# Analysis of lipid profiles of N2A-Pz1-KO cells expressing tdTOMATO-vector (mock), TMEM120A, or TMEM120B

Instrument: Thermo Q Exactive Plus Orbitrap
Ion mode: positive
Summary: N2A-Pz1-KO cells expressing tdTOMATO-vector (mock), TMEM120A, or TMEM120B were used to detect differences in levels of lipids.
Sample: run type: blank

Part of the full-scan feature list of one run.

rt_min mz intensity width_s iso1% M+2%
6.62 501.2838 2.8e4 8 - -
6.62 311.1845 2.0e4 9 - -
6.62 486.2650 1.7e4 13 - -
6.62 448.2896 1.5e4 10 - -
6.63 514.2960 3.1e4 9 - -
6.63 499.2842 2.6e4 11 - -
6.63 476.2442 2.3e4 12 - -
6.63 790.3781 2.3e4 6 - -
6.63 429.2060 2.0e4 11 - -
6.63 376.9978 1.7e4 25 - -
6.63 457.2373 1.4e4 7 - -
6.64 369.1689 4.2e4 12 - -
6.64 647.2814 2.0e4 10 - -
6.65 472.2684 2.1e4 15 - -
6.65 391.1905 1.9e4 24 - -
6.65 462.2750 1.4e4 10 - -
6.66 386.1671 1.5e4 17 - -
6.67 344.2059 2.1e4 10 - -
6.67 311.1833 1.6e4 8 - -
6.67 347.2168 4.4e4 11 - -
6.67 317.1287 2.0e4 17 - -
6.67 348.2737 2.0e4 12 - -
6.69 447.2166 1.4e4 12 - -
6.69 520.2744 1.3e4 27 - -
6.69 593.9050 1.3e4 31 - -
6.69 353.9421 1.3e4 11 - -
6.70 355.9427 2.1e4 30 - -
6.70 484.3472 1.5e4 32 - -
6.71 375.2481 2.6e4 10 - -
6.71 316.9402 2.3e4 42 - -
6.71 360.2008 2.1e4 18 - -
6.72 313.1614 1.4e4 36 - -
6.72 406.2427 1.3e4 19 - -
6.73 371.2378 2.7e4 35 - -
6.73 451.1930 1.7e4 37 - -
6.73 309.1663 1.4e4 27 - -
6.74 466.1747 3.2e4 14 - -
6.74 334.1553 2.1e4 9 - -
6.74 447.2408 1.4e4 27 - -
6.74 534.2901 3.3e4 32 - -
